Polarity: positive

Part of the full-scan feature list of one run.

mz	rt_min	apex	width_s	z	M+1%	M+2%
625.458	7.62	3.3e1	5	-	-	-
171.103	7.62	2.9e1	4	-	-	-
851.555	7.62	2.0e1	4	1	60	-
599.173	7.62	2.0e1	3	-	-	-
626.477	7.62	1.8e1	2	-	-	-
697.393	7.62	1.8e1	3	-	-	-
449.263	7.62	1.5e1	7	-	-	-
125.095	7.62	1.4e1	4	-	-	-
770.320	7.62	1.4e1	4	-	-	-
257.229	7.63	1.9e1	4	-	-	-
169.978	7.64	1.7e1	7	-	-	-
603.310	7.64	1.3e1	3	-	-	-
139.990	7.66	1.7e1	3	-	-	-
115.967	7.66	1.3e1	9	-	-	-
484.231	7.69	4.4e1	2	-	-	-
504.207	7.70	2.8e1	6	-	-	-
310.094	7.70	2.1e1	6	-	-	-
135.118	7.70	4.7e1	4	-	-	-
480.230	7.70	3.6e1	4	-	-	-
750.312	7.70	3.4e1	6	-	-	-
123.080	7.70	2.3e1	5	-	-	-
536.143	7.70	1.9e1	4	-	-	-
215.164	7.70	1.8e1	3	-	-	-
107.085	7.70	1.4e1	6	-	-	-
749.298	7.71	6.0e1	4	-	-	-
273.078	7.71	5.3e1	5	-	-	-
452.224	7.71	5.3e1	3	-	-	-
133.100	7.71	5.1e1	8	-	-	-
135.114	7.71	5.0e1	11	-	-	-
121.100	7.71	3.7e1	4	-	-	-
467.270	7.71	3.5e1	9	-	-	-
105.068	7.71	3.0e1	8	-	-	-
238.150	7.71	1.8e1	6	-	-	-
534.135	7.71	1.5e1	3	-	-	-
119.084	7.72	6.2e1	4	1	15	-
137.131	7.72	5.3e1	5	-	-	-
141.956	7.72	2.1e1	2	-	-	-
272.082	7.72	2.0e1	4	-	-	-
740.340	7.72	1.7e1	3	-	-	-
109.101	7.72	1.3e1	7	-	-	-
105.072	7.73	2.7e1	5	-	-	-
524.263	7.73	2.1e1	4	-	-	-
167.146	7.73	1.6e1	7	-	-	-
566.301	7.76	1.8e1	3	-	-	-
141.959	7.78	3.8e1	6	-	-	-
139.988	7.78	1.9e1	10	-	-	-
115.964	7.81	2.5e1	27	-	-	-
158.000	7.82	1.8e1	2	-	-	-
111.983	7.82	1.6e1	4	-	-	-
467.271	7.86	2.3e1	5	-	-	-
154.989	7.88	2.1e1	12	-	-	-
145.931	7.89	1.8e1	4	-	-	-
551.301	7.91	3.0e1	3	-	-	-
640.247	7.92	2.4e1	3	-	-	-
302.260	7.92	1.9e1	4	-	-	-
602.352	7.94	3.6e1	5	-	-	-
449.266	7.94	1.5e1	7	-	-	-
139.990	7.94	1.5e1	6	-	-	-
682.274	7.95	3.0e1	4	-	-	-
524.251	7.95	2.1e1	5	-	-	-
617.221	7.96	1.6e1	5	-	-	-
679.255	7.97	2.8e1	3	-	-	-
551.314	7.97	4.1e1	6	-	-	-
273.216	7.97	2.3e1	4	-	-	-
114.971	7.97	1.3e1	9	-	-	-
283.240	7.98	5.4e1	8	-	-	-
302.249	7.98	3.5e1	4	-	-	-
485.282	7.99	4.3e1	8	-	-	-
565.295	7.99	3.1e1	3	-	-	-
605.290	7.99	3.1e1	5	-	-	-
566.306	7.99	2.2e1	7	-	-	-
312.118	7.99	2.0e1	5	-	-	-
100.509	7.99	2.0e1	4	-	-	-
636.222	8.00	4.1e1	5	1	55	-
565.303	8.00	3.2e1	6	-	-	-
449.252	8.00	1.6e1	5	-	-	-
300.238	8.00	1.5e1	3	-	-	-
486.292	8.00	1.4e1	6	-	-	-
186.956	8.01	4.3e1	22	-	-	-
547.289	8.01	4.1e1	6	-	-	-
299.236	8.01	3.7e1	4	-	-	-
241.886	8.02	1.3e1	5	-	-	-
169.981	8.03	1.8e1	3	-	-	-
171.989	8.05	1.5e1	4	-	-	-
110.017	8.07	2.4e1	22	-	-	-
159.966	8.07	1.6e1	7	-	-	-
449.261	8.08	1.8e1	7	-	-	-
557.159	8.08	1.3e1	7	-	-	-
139.991	8.10	1.7e1	5	-	-	-
111.984	8.13	2.8e1	13	-	-	-
169.978	8.13	2.4e1	4	-	-	-
467.275	8.13	2.0e1	16	-	-	-
149.020	8.17	1.7e1	5	-	-	-
139.986	8.19	1.8e1	9	-	-	-
110.018	8.20	2.3e1	5	-	-	-
141.958	8.21	3.9e1	4	-	-	-
115.966	8.21	2.4e1	4	-	-	-
169.977	8.22	1.9e1	3	-	-	-
184.983	8.24	1.4e1	6	-	-	-
128.951	8.25	5.8e1	84	-	-	-
